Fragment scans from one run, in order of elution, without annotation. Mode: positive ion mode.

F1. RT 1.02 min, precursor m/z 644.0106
m_z = [175.0560, 182.0000, 367.0914, 414.2630, 417.9705, 461.0844, 479.9965, 481.0667, 502.8765, 525.0379, 579.9534, 588.0732, 602.0226, 604.0409, 637.9713, 638.0121, 644.0091];
i = [63, 82, 39, 105, 69, 141, 69, 98, 52, 112, 58, 93, 262, 54, 73, 80, 999];

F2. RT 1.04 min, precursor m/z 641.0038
m_z = [374.9442, 446.9933, 503.0663, 518.0016, 539.9994, 544.9043, 550.8912, 582.7154, 602.0193, 603.0236, 637.9829];
i = [151, 133, 133, 113, 82, 96, 143, 78, 999, 237, 151];

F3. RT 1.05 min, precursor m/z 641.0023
m_z = [244.9641, 308.7856, 309.1672, 336.9410, 375.9601, 416.0853, 429.0121, 441.0042, 455.9867, 517.7655, 541.0073, 602.0240, 608.7148, 640.9995];
i = [95, 130, 155, 152, 92, 110, 162, 135, 232, 122, 130, 999, 95, 321];

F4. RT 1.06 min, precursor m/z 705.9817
m_z = [295.0350, 331.2145, 372.9569, 426.9292, 475.0477, 517.9978, 529.9612, 531.2101, 536.0573, 555.1434, 573.9772, 582.0282, 602.0173, 602.0858, 603.0288, 603.2228, 604.0449, 621.9942, 632.0240, 644.0123, 645.0091, 645.9645, 659.9698, 678.0006, 685.9587, 686.0742, 686.9775, 705.9830];
i = [101, 173, 108, 109, 148, 247, 71, 76, 97, 136, 109, 171, 281, 113, 125, 72, 155, 65, 120, 905, 335, 106, 97, 60, 67, 132, 95, 999];

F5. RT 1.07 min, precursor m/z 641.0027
m_z = [288.0239, 337.0740, 351.9942, 368.9732, 392.9911, 398.9368, 448.9236, 455.6615, 472.8655, 515.3087, 518.0059, 542.0084, 547.9587, 574.9017, 582.0336, 586.2056, 602.0176, 603.0419, 607.5947, 622.0159, 640.9940];
i = [81, 78, 167, 111, 138, 78, 50, 140, 114, 111, 182, 93, 64, 81, 167, 78, 999, 101, 68, 128, 225];

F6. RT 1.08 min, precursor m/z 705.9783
m_z = [204.9435, 246.8942, 328.8931, 366.9256, 368.9095, 443.1040, 453.8994, 478.7144, 506.9207, 518.0242, 518.2060, 538.8608, 540.8366, 541.0316, 582.0003, 582.0358, 601.9799, 602.0250, 621.9653, 622.0506, 629.8200, 644.0169, 685.9142, 685.9933, 686.9916, 689.9395, 703.9909, 705.9849];
i = [128, 125, 71, 45, 88, 79, 51, 50, 66, 56, 93, 62, 62, 64, 94, 267, 166, 297, 60, 107, 78, 462, 64, 88, 83, 52, 83, 999];

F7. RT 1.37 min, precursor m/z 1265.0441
m_z = [337.1705, 477.1695, 548.7811, 571.7025, 579.2853, 585.6556, 586.1652, 628.0541, 644.0096, 645.0167, 645.9564, 797.8781, 847.6556, 854.1469, 869.9849, 979.8589, 992.7048, 1001.1310, 1006.0124, 1009.2566, 1114.4919];
i = [81, 85, 68, 93, 37, 70, 108, 65, 999, 168, 79, 88, 96, 97, 58, 46, 51, 51, 42, 108, 115];

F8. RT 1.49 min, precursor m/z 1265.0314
m_z = [324.1237, 326.7331, 422.9345, 456.8210, 471.4279, 580.8495, 642.5997, 643.7302, 644.0118, 644.1531, 645.0062, 649.8154, 754.7990, 767.1157, 790.7390, 884.7631, 897.9956, 935.0056, 1010.3977, 1030.0813, 1044.0520, 1200.1198, 1240.3767];
i = [55, 83, 112, 132, 111, 94, 150, 112, 999, 68, 281, 49, 59, 65, 122, 81, 67, 68, 57, 62, 85, 59, 60];

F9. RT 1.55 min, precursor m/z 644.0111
m_z = [206.9666, 247.9278, 252.8993, 310.9944, 334.9686, 351.9356, 379.0346, 431.7178, 436.9756, 455.9770, 457.0105, 466.7472, 482.9769, 496.7082, 498.7538, 518.4251, 539.9971, 542.0095, 582.0157, 585.3999, 600.2997, 602.0201, 603.0054, 619.9559, 638.9854, 644.0114];
i = [129, 77, 68, 107, 105, 90, 133, 67, 38, 99, 56, 90, 59, 110, 67, 175, 126, 71, 86, 120, 108, 426, 210, 96, 104, 999];

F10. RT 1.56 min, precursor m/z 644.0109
m_z = [184.9110, 210.9188, 230.8685, 290.9383, 376.9639, 407.8188, 428.8035, 455.9967, 459.0271, 468.9546, 471.1850, 478.0110, 482.7242, 498.0288, 503.9431, 517.9300, 518.0007, 562.0050, 563.0121, 582.0121, 584.0284, 597.9589, 602.0211, 602.8679, 602.9469, 622.0162, 639.9804, 644.0102];
i = [60, 113, 48, 53, 89, 68, 86, 142, 79, 116, 79, 103, 74, 134, 76, 158, 87, 161, 97, 102, 77, 200, 302, 52, 87, 121, 266, 999];

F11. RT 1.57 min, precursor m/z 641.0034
m_z = [147.0306, 360.9075, 403.1378, 438.8097, 455.9768, 463.0252, 470.9527, 558.0162, 562.2067, 582.0251, 602.0221, 602.1107, 602.9741, 603.0226, 637.6426, 641.0111];
i = [100, 102, 138, 102, 134, 276, 122, 70, 98, 116, 999, 146, 56, 126, 70, 431];

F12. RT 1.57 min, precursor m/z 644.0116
m_z = [281.9305, 283.0782, 325.9666, 340.9907, 373.9685, 390.0086, 422.8278, 456.8691, 476.9806, 479.9879, 488.9597, 491.0025, 497.8706, 512.8507, 518.0036, 523.0120, 538.0089, 540.0088, 540.9777, 562.0125, 582.0214, 583.0392, 602.0246, 603.0035, 619.9745, 626.0084, 640.9664, 644.0142];
i = [61, 74, 70, 74, 69, 97, 82, 62, 135, 62, 64, 87, 78, 66, 73, 66, 71, 129, 126, 134, 75, 162, 814, 62, 157, 131, 83, 999];

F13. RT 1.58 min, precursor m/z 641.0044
m_z = [217.1129, 273.1059, 286.9915, 318.0006, 364.8976, 385.2223, 427.1240, 453.9435, 475.8255, 486.8315, 501.1421, 503.0172, 518.0057, 530.0519, 539.9980, 557.0108, 582.0322, 582.1605, 597.2592, 602.0280, 603.0333, 611.2526, 619.7814, 630.9918, 637.9810];
i = [91, 54, 127, 122, 75, 77, 142, 80, 91, 90, 119, 84, 123, 41, 112, 52, 82, 86, 57, 999, 65, 36, 70, 137, 43];

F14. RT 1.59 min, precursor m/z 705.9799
m_z = [329.9951, 357.8842, 455.9763, 474.2784, 476.9825, 492.1304, 508.8132, 510.7059, 524.8749, 526.9843, 566.9481, 573.9512, 582.0168, 583.0223, 601.9788, 602.0287, 617.9868, 622.0187, 623.0275, 630.9938, 636.2369, 644.0105, 645.0252, 657.9706, 665.9666, 685.9424, 686.0049, 705.9899];
i = [117, 139, 59, 64, 88, 91, 52, 78, 110, 123, 100, 100, 250, 54, 149, 999, 71, 159, 123, 96, 47, 791, 135, 120, 132, 117, 108, 921];

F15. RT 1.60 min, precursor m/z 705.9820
m_z = [126.9946, 244.0100, 301.0438, 311.9497, 330.9936, 333.0228, 350.9841, 369.8855, 373.9644, 435.9690, 455.9813, 459.1691, 484.8161, 559.4348, 582.0622, 602.0152, 603.0223, 607.8958, 613.2705, 622.0317, 638.0018, 641.5190, 643.9504, 644.0042, 645.0120, 648.7891, 690.0161, 705.9808];
i = [218, 120, 141, 141, 147, 164, 131, 139, 141, 108, 116, 149, 118, 143, 112, 651, 245, 137, 151, 199, 129, 147, 145, 999, 149, 116, 205, 752];

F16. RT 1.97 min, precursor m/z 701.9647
m_z = [372.0044, 431.9214, 475.8229, 573.9666, 577.9748, 592.9265, 594.8716, 600.9457, 602.0230, 603.0470, 622.1027, 622.5131, 637.9852, 644.0126, 645.0261, 685.9892];
i = [96, 50, 89, 53, 77, 56, 33, 51, 171, 58, 82, 98, 44, 999, 61, 82];

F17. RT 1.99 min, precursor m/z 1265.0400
m_z = [221.0784, 225.1025, 247.0797, 256.1240, 326.1638, 413.2679, 421.9819, 548.6096, 566.7447, 595.6049, 644.0117, 645.0239, 646.0140, 649.8248, 684.7583, 776.5300, 833.2990, 840.1226, 842.3131, 846.2697, 874.9470, 904.8315, 999.3829, 1007.5861, 1023.3569, 1166.3129, 1174.6803, 1201.3470];
i = [122, 106, 110, 70, 58, 57, 60, 62, 48, 66, 999, 219, 84, 62, 59, 66, 42, 49, 67, 83, 75, 61, 48, 56, 58, 61, 58, 77];

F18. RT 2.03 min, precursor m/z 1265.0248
m_z = [120.9865, 224.0997, 321.0943, 569.6324, 580.8449, 586.8837, 601.3344, 622.0409, 643.8813, 644.0086, 644.9998, 646.0378, 659.0816, 686.7218, 814.3475, 819.2535, 903.8493, 943.7827, 992.0776, 1018.4951, 1155.5737, 1209.4940, 1260.6818];
i = [89, 74, 82, 97, 74, 109, 76, 70, 53, 999, 194, 53, 44, 61, 112, 108, 67, 47, 76, 86, 68, 85, 70];

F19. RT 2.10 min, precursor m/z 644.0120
m_z = [191.9557, 248.9890, 271.9660, 318.0028, 326.1544, 446.3272, 453.9968, 456.9929, 459.1894, 461.9922, 464.9171, 475.9893, 477.9875, 518.0106, 522.7516, 540.0111, 541.9981, 542.0329, 582.0160, 583.0316, 602.0208, 603.0370, 617.9568, 619.9639, 623.0356, 628.2107, 639.9583, 644.0176];
i = [76, 101, 78, 87, 61, 71, 80, 58, 100, 54, 95, 56, 144, 65, 51, 100, 52, 108, 58, 77, 262, 109, 89, 137, 75, 56, 112, 999];

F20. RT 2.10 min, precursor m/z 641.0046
m_z = [218.1840, 280.9781, 288.9917, 320.9929, 386.9388, 387.0786, 415.9729, 427.0699, 435.9520, 441.0804, 459.1605, 474.0150, 484.7817, 539.9991, 540.9452, 547.7841, 552.1926, 558.0016, 561.9990, 582.0035, 593.9713, 602.0228, 603.0232, 604.0413, 617.9566, 623.0323, 629.2462, 641.0092];
i = [128, 93, 75, 123, 121, 175, 124, 98, 101, 74, 82, 106, 106, 123, 111, 74, 100, 82, 75, 160, 78, 999, 252, 67, 87, 106, 87, 121];

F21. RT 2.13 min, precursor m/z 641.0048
m_z = [121.0662, 205.0377, 349.0503, 355.2216, 371.9639, 383.8934, 391.9901, 393.9761, 407.1992, 467.3047, 497.2770, 518.0121, 521.4066, 541.9695, 544.9020, 564.9656, 578.9322, 582.0127, 582.0715, 601.9177, 602.0297, 602.1039, 603.0311, 637.9573, 638.9963, 641.0050];
i = [74, 67, 53, 68, 47, 78, 40, 32, 51, 84, 61, 41, 72, 92, 42, 35, 60, 105, 61, 54, 999, 44, 132, 53, 86, 194];

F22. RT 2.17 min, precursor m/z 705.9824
m_z = [271.1003, 298.8939, 451.1219, 455.9779, 464.0996, 477.9943, 514.7950, 540.9544, 553.0687, 555.0059, 560.0042, 562.0040, 582.0072, 587.9564, 599.9335, 602.0283, 622.0270, 627.7609, 644.0068, 645.0239, 677.9630, 685.9798];
i = [128, 144, 166, 122, 92, 108, 92, 142, 126, 104, 88, 190, 122, 92, 74, 338, 294, 56, 999, 80, 96, 226];

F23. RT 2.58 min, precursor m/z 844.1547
m_z = [184.8304, 223.1290, 224.1345, 243.0605, 300.2909, 319.0793, 323.0389, 329.1099, 391.0352, 460.9347, 485.9323, 539.9500, 601.9795, 602.0563, 611.0799, 641.0629, 644.0163, 644.8701, 645.0374, 648.9348, 658.1644, 676.3499, 696.9749, 723.1826, 748.9455, 805.9725, 814.9143, 830.9471];
i = [76, 225, 106, 93, 90, 104, 132, 51, 71, 70, 118, 163, 107, 146, 56, 99, 999, 75, 169, 93, 81, 124, 76, 78, 54, 75, 68, 61];

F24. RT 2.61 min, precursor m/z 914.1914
m_z = [226.7585, 243.1152, 281.1542, 291.1506, 293.1341, 293.1718, 294.1795, 295.1776, 296.1954, 301.0743, 314.0658, 335.0489, 451.3558, 512.5729, 522.5023, 623.1147, 627.4095, 644.0145, 645.0075, 646.0162, 651.2147, 657.9862, 664.9600, 705.9909, 720.0237, 774.0255, 794.6321, 810.7518];
i = [44, 62, 85, 41, 36, 999, 113, 34, 60, 41, 39, 72, 38, 40, 36, 39, 69, 136, 36, 45, 36, 34, 59, 84, 43, 38, 42, 48];

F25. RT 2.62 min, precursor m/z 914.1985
m_z = [198.0616, 220.9222, 239.1015, 291.1606, 293.0947, 293.1730, 294.1770, 295.1811, 296.1165, 312.0531, 313.1918, 314.8373, 382.8210, 445.0257, 450.2225, 515.1550, 516.0550, 538.4702, 556.9513, 562.1431, 569.9691, 622.0334, 644.0079, 646.0249, 649.9778, 659.0234, 727.2965, 848.3036];
i = [66, 100, 47, 51, 85, 999, 267, 80, 60, 61, 73, 93, 49, 73, 41, 60, 60, 62, 50, 45, 52, 93, 165, 67, 93, 49, 38, 39];

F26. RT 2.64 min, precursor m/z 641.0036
m_z = [266.9897, 323.2168, 332.9218, 371.9566, 397.0024, 411.1208, 449.9886, 453.0368, 455.0865, 459.9503, 487.0934, 497.1707, 498.9733, 499.9369, 512.7582, 518.0052, 522.9938, 540.0069, 581.9610, 582.0070, 601.1442, 601.9099, 602.0294, 603.0167, 604.0464, 619.9124, 622.0219, 637.9902];
i = [53, 50, 71, 47, 63, 50, 47, 85, 60, 47, 50, 65, 48, 47, 64, 100, 86, 75, 48, 83, 62, 52, 999, 56, 65, 69, 67, 124];

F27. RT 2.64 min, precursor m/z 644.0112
m_z = [151.0364, 160.9732, 167.9984, 206.9688, 249.9704, 314.9485, 320.9876, 322.9375, 345.2349, 353.9590, 356.1242, 393.9725, 407.2034, 428.9229, 455.9787, 481.4725, 502.0424, 540.0115, 578.0084, 582.0113, 602.0266, 603.0111, 603.0604, 609.1833, 613.1876, 639.9789, 640.9964, 644.0137];
i = [106, 159, 110, 131, 169, 136, 129, 105, 139, 118, 102, 136, 138, 131, 111, 103, 110, 156, 106, 142, 939, 187, 259, 142, 118, 211, 144, 999];

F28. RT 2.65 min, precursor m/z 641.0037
m_z = [120.9819, 163.0763, 191.9586, 195.0676, 198.0136, 250.1077, 253.0712, 317.9925, 318.1167, 319.9978, 321.2072, 355.1050, 366.0737, 381.0782, 398.9932, 461.1388, 508.1491, 562.0002, 579.8632, 601.9420, 602.0264, 603.0366, 622.0214, 633.0452, 637.9680, 638.0029, 639.1889, 640.9991];
i = [139, 186, 117, 257, 122, 88, 201, 156, 144, 134, 113, 97, 142, 119, 112, 132, 105, 127, 112, 122, 999, 459, 102, 112, 95, 127, 103, 500];

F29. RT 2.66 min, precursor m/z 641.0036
m_z = [207.0576, 247.0974, 253.1202, 255.1103, 317.0947, 327.0598, 327.1320, 332.9975, 349.0686, 370.1482, 443.1608, 446.8946, 453.1093, 471.1106, 508.9839, 517.9763, 538.0168, 539.9345, 573.1607, 575.2669, 581.9579, 587.1848, 601.9376, 602.0286, 603.0291, 617.9749, 637.9722, 641.0029];
i = [61, 69, 60, 77, 109, 66, 63, 63, 68, 61, 66, 84, 76, 67, 59, 64, 56, 59, 68, 55, 56, 60, 55, 999, 112, 122, 138, 167];

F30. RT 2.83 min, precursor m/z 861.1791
m_z = [152.8695, 236.9995, 240.1570, 241.1546, 255.0525, 281.1351, 337.1133, 389.0959, 404.9849, 409.1817, 412.8050, 445.1249, 458.0231, 518.9520, 546.0720, 566.9992, 602.0555, 619.9795, 622.0347, 661.0782, 690.6003, 699.9316, 722.0443, 729.8542, 730.0821, 757.8625, 767.1585, 806.9559];
i = [51, 55, 999, 101, 46, 59, 65, 40, 50, 52, 39, 51, 44, 44, 56, 51, 57, 47, 44, 47, 52, 41, 39, 44, 43, 61, 60, 52];

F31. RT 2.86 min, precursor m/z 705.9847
m_z = [134.9235, 140.0384, 211.0278, 235.0053, 266.1589, 281.0722, 388.9706, 425.9893, 431.2350, 434.9457, 440.8122, 463.0763, 540.0223, 540.1776, 541.1624, 552.8721, 559.2012, 562.0059, 582.0130, 602.0230, 603.0179, 618.9241, 622.0229, 644.0081, 645.0140, 659.9734, 685.9844, 705.9785];
i = [118, 205, 155, 134, 106, 89, 240, 192, 108, 108, 132, 72, 91, 124, 64, 89, 85, 68, 130, 246, 62, 74, 457, 815, 103, 68, 141, 999];

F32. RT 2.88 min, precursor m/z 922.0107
m_z = [271.1374, 281.0439, 289.0269, 301.0893, 320.9753, 388.0434, 473.2039, 514.4393, 545.2054, 555.1376, 580.1345, 602.0525, 603.0154, 624.9838, 627.1887, 647.2227, 659.9632, 664.6086, 697.9576, 713.9563, 730.3762, 774.2656, 809.4999, 816.1556, 822.0472, 871.1720, 884.0958, 922.0145];
i = [148, 127, 121, 153, 146, 205, 171, 105, 146, 123, 230, 150, 140, 136, 138, 182, 173, 222, 117, 125, 157, 130, 102, 194, 161, 144, 142, 999];

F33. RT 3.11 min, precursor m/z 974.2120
m_z = [146.0593, 175.0784, 322.1655, 323.1623, 324.1667, 353.1355, 353.1854, 353.2847, 353.3438, 354.1891, 359.9283, 393.1536, 428.5257, 440.0589, 454.1680, 597.0854, 604.1943, 622.0200, 659.4067, 707.6646, 713.9443, 768.4540, 790.3314, 807.1047, 811.0164, 917.2045, 930.2162, 935.4485];
i = [154, 127, 614, 223, 148, 177, 999, 123, 105, 330, 81, 129, 117, 130, 91, 105, 138, 115, 126, 108, 108, 117, 156, 96, 93, 93, 85, 99];

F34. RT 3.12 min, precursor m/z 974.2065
m_z = [322.1657, 323.1669, 323.2365, 349.0467, 352.3753, 352.9928, 353.1876, 353.2381, 354.0408, 354.1848, 355.2261, 365.1234, 392.9649, 417.0391, 493.0770, 495.0671, 513.4166, 518.0490, 522.9427, 570.0228, 582.9280, 622.0310, 645.0128, 677.0586, 700.1615, 716.7405, 744.3636, 824.1562];
i = [478, 126, 87, 85, 71, 66, 999, 62, 61, 242, 85, 76, 80, 87, 76, 73, 75, 66, 78, 101, 88, 100, 70, 79, 61, 73, 69, 73];

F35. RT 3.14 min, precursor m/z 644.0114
m_z = [123.9933, 124.0167, 140.0641, 141.1043, 168.0030, 203.0588, 271.0282, 289.9479, 305.2342, 345.1148, 379.1075, 393.9818, 394.9627, 400.8254, 401.1985, 410.0240, 417.0320, 477.9872, 479.0328, 483.2648, 521.7830, 523.0663, 561.7836, 562.0580, 602.0164, 603.0414, 641.4977, 644.0054];
i = [168, 170, 212, 215, 181, 170, 175, 151, 238, 126, 223, 145, 170, 124, 124, 141, 151, 246, 122, 210, 137, 141, 124, 172, 999, 231, 206, 728];

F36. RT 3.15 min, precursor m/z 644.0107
m_z = [127.0080, 206.9705, 231.0272, 268.9583, 278.0349, 284.0397, 300.9792, 308.9865, 311.1912, 342.2310, 375.0019, 377.0901, 391.0996, 409.2785, 432.9550, 456.8172, 537.9691, 538.0135, 540.0172, 562.9984, 582.0231, 602.0325, 604.0182, 617.9612, 637.9710, 639.9819, 640.9960, 644.0135];
i = [156, 173, 146, 140, 140, 126, 138, 185, 140, 134, 130, 148, 128, 132, 152, 160, 130, 144, 243, 126, 165, 999, 126, 180, 132, 191, 197, 875];

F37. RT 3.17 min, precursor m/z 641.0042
m_z = [161.0693, 206.1132, 311.0032, 332.8434, 332.9562, 348.9945, 355.0533, 365.1066, 393.9253, 404.9633, 415.1783, 442.2899, 449.8546, 492.1886, 495.1443, 517.1536, 540.0052, 561.9730, 569.3039, 580.9938, 582.0018, 587.3084, 601.9586, 602.0241, 603.0222, 603.0682, 622.0403, 640.9971];
i = [112, 82, 95, 79, 110, 123, 66, 70, 92, 129, 121, 69, 110, 74, 106, 88, 102, 66, 96, 79, 120, 108, 77, 999, 397, 90, 117, 73];

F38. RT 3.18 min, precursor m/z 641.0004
m_z = [133.0983, 187.0788, 187.1388, 221.0207, 246.1496, 277.0439, 295.0854, 295.2043, 297.9899, 311.9417, 314.0279, 348.8928, 388.2448, 401.2075, 436.1676, 441.2133, 443.1365, 466.5235, 476.0412, 531.7142, 583.0258, 602.0302, 602.1818, 603.0247, 606.4243, 620.9557, 622.0404, 640.9975];
i = [101, 73, 67, 125, 71, 65, 73, 123, 83, 73, 67, 75, 62, 80, 88, 86, 97, 62, 82, 114, 171, 999, 102, 212, 87, 66, 81, 261];

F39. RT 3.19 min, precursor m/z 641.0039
m_z = [165.1277, 217.0825, 224.9906, 265.1903, 268.9858, 279.1156, 293.1072, 333.0468, 351.1338, 373.9583, 383.0641, 398.2110, 423.1939, 427.1547, 471.9369, 501.9822, 518.0693, 541.0118, 558.0202, 562.0192, 579.9609, 582.0448, 583.0280, 601.1420, 602.0195, 603.0277, 604.0181, 623.1677];
i = [54, 59, 78, 89, 93, 71, 80, 73, 62, 66, 57, 59, 81, 61, 61, 60, 86, 63, 67, 60, 55, 139, 72, 75, 999, 285, 57, 80];

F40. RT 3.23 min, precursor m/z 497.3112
m_z = [97.0683, 107.0779, 143.1055, 171.0773, 189.0912, 225.1252, 229.1628, 253.1605, 265.1461, 269.1556, 271.1725, 281.1530, 299.1641, 301.1810, 311.2019, 325.2125, 343.2291, 351.1939, 367.2260, 369.2065, 384.2622, 389.2505, 407.2707, 408.2661, 425.2659, 426.2768, 443.2756, 497.3166];
i = [346, 303, 254, 496, 445, 435, 303, 312, 310, 293, 254, 706, 303, 276, 297, 262, 493, 999, 482, 312, 305, 319, 274, 322, 626, 508, 545, 851];

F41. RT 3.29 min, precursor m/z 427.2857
m_z = [102.0892, 136.9226, 151.1106, 159.0646, 169.0831, 173.0967, 175.1760, 189.0840, 199.1133, 211.1471, 216.1227, 237.1640, 238.1645, 242.1354, 249.1793, 265.1617, 274.1305, 275.1789, 295.2072, 298.1939, 301.1813, 302.1786, 352.2275, 353.2109, 391.9505, 396.1761, 409.1913, 409.3019];
i = [149, 127, 99, 260, 104, 166, 100, 83, 117, 96, 999, 176, 78, 93, 88, 80, 80, 87, 212, 91, 83, 80, 99, 191, 138, 82, 84, 109];

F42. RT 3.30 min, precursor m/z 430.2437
m_z = [115.0375, 116.0427, 123.1172, 147.1180, 159.0654, 159.0932, 160.0508, 174.0964, 176.0901, 178.0563, 183.1015, 197.1344, 216.1234, 217.1259, 218.8538, 223.0631, 237.0840, 243.1374, 243.1754, 245.1296, 261.9976, 342.8438, 342.9976, 351.1867, 354.9397, 385.1581, 427.2358, 430.2467];
i = [42, 47, 88, 40, 226, 45, 36, 39, 46, 50, 41, 40, 999, 155, 38, 33, 40, 33, 31, 59, 32, 52, 34, 35, 46, 42, 42, 91];

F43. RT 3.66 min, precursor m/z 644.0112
m_z = [129.1044, 140.0702, 157.0580, 166.1057, 181.0970, 243.0183, 261.1532, 266.9892, 270.9766, 309.9542, 319.1267, 338.1128, 338.9007, 351.8992, 373.9711, 385.1323, 389.4697, 413.9800, 421.2022, 446.9375, 487.2670, 503.5784, 554.9285, 582.0338, 602.0138, 617.9755, 619.9789, 644.0206];
i = [186, 145, 137, 109, 179, 126, 137, 102, 195, 202, 112, 130, 105, 117, 100, 114, 205, 175, 109, 117, 103, 121, 103, 112, 999, 100, 110, 224];

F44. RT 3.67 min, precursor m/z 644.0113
m_z = [142.0799, 168.9725, 279.1205, 371.9634, 393.9764, 432.2375, 441.5165, 456.0054, 459.9531, 462.1935, 478.9807, 490.2860, 510.9923, 518.0260, 519.1478, 530.2914, 536.1984, 546.1398, 555.2273, 562.0245, 582.2780, 602.0175, 617.9763, 639.9612, 640.0134, 641.4938, 642.0056, 644.0086];
i = [216, 164, 184, 129, 165, 133, 216, 190, 133, 202, 194, 161, 123, 147, 141, 178, 172, 200, 165, 123, 153, 977, 133, 170, 216, 129, 135, 999];

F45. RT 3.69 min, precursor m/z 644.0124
m_z = [237.1671, 253.0987, 279.0328, 280.9776, 309.9457, 313.1639, 330.1329, 355.1538, 435.1854, 449.1018, 455.9938, 479.2014, 495.0695, 503.2834, 519.0043, 520.0078, 533.2994, 542.0139, 545.2542, 547.1689, 567.1790, 582.0245, 600.6872, 602.0226, 602.9807, 622.0444, 639.9825, 644.0107];
i = [108, 167, 115, 135, 103, 115, 123, 126, 110, 103, 103, 116, 157, 108, 125, 111, 141, 108, 111, 141, 121, 110, 111, 999, 110, 248, 158, 404];

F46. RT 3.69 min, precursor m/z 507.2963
m_z = [97.0682, 99.0826, 105.0633, 135.1134, 151.0733, 161.1012, 162.0529, 165.0189, 171.0806, 175.0787, 175.1076, 185.1317, 187.0737, 189.0083, 205.1604, 224.1007, 225.1578, 253.1194, 254.1256, 259.0946, 285.1550, 313.1401, 327.1598, 328.1704, 341.1691, 345.1765, 397.1958, 421.2387];
i = [218, 395, 248, 216, 239, 227, 193, 227, 235, 212, 204, 197, 214, 206, 208, 208, 210, 999, 250, 300, 197, 674, 384, 206, 390, 519, 206, 369];

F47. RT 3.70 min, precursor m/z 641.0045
m_z = [159.0405, 161.0617, 242.9726, 289.9996, 329.9972, 417.9670, 436.9988, 457.9828, 463.9801, 466.9938, 474.0897, 502.9968, 507.1442, 518.0150, 519.1223, 519.9940, 562.0010, 564.2698, 581.2661, 585.2321, 588.3055, 602.0224, 604.0268, 618.9656, 622.0408, 628.2424, 630.9934, 641.0109];
i = [103, 101, 141, 109, 85, 96, 122, 109, 101, 95, 105, 109, 93, 241, 137, 111, 116, 115, 210, 108, 111, 999, 124, 88, 93, 93, 108, 180];

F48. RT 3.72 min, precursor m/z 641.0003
m_z = [201.1270, 242.9421, 263.1183, 316.0427, 318.0903, 318.9856, 333.9486, 344.1829, 351.0099, 383.0473, 384.0492, 389.1838, 462.7751, 539.0212, 539.9977, 554.0496, 564.3528, 577.3850, 582.0147, 586.7106, 601.3125, 602.0211, 603.0339, 605.0272, 622.0660, 623.1000, 637.9739, 641.0049];
i = [92, 126, 82, 81, 98, 84, 111, 84, 123, 92, 93, 110, 105, 83, 86, 150, 121, 142, 238, 100, 171, 999, 173, 190, 81, 116, 127, 256];

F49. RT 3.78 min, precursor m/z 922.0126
m_z = [153.0143, 155.0448, 285.0975, 302.0443, 304.0775, 375.1698, 392.1613, 407.2191, 450.6720, 519.1412, 546.2772, 553.2509, 563.9698, 622.0013, 642.9855, 653.1989, 659.1575, 665.0626, 673.5244, 727.1663, 733.9167, 791.0067, 801.2758, 828.2366, 832.7710, 859.8801, 877.0698, 922.0063];
i = [117, 162, 101, 106, 158, 95, 142, 122, 176, 104, 97, 139, 106, 133, 140, 115, 97, 119, 115, 108, 137, 173, 119, 103, 148, 119, 155, 999];

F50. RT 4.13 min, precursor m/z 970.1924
m_z = [174.9517, 219.0474, 249.1939, 350.0680, 368.0897, 371.2172, 419.3051, 430.2747, 469.2557, 471.3405, 485.2751, 488.2366, 501.3179, 512.1818, 563.1747, 608.5259, 621.9520, 622.0252, 623.0122, 623.0455, 624.0334, 665.2551, 776.2393, 825.2765, 895.8894, 911.3123, 921.9521, 967.5338];
i = [94, 96, 128, 76, 94, 67, 97, 67, 71, 71, 99, 124, 72, 70, 68, 92, 77, 999, 82, 104, 109, 88, 72, 69, 76, 73, 85, 80];

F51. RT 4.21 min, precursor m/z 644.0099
m_z = [121.9821, 122.0782, 127.9895, 136.0523, 178.8907, 184.9534, 267.1251, 270.0485, 274.9881, 276.9894, 277.1084, 278.0206, 310.1176, 339.2207, 340.0808, 372.8543, 373.1804, 375.1040, 383.2240, 460.9810, 481.9245, 487.7324, 514.1157, 582.0189, 602.0168, 602.0984, 604.0186, 644.0081];
i = [155, 157, 196, 218, 206, 198, 163, 233, 200, 227, 144, 179, 177, 190, 181, 175, 159, 192, 220, 175, 146, 155, 181, 303, 999, 177, 247, 568];

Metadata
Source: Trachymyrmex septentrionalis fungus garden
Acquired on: maXis
Study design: Fungus garden extracts from Trachymyrmex septentrionalis ant colonies were profiled by LC-MS/MS to test an ion identity networking workflow. The design is observational across colonies, with methanol blanks and a standard mix.
Method: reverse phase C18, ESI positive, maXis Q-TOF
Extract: dichloromethane-methanol 2:1
Latitude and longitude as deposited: 34.41 N, 78.98 W
Material: fungus garden
Study: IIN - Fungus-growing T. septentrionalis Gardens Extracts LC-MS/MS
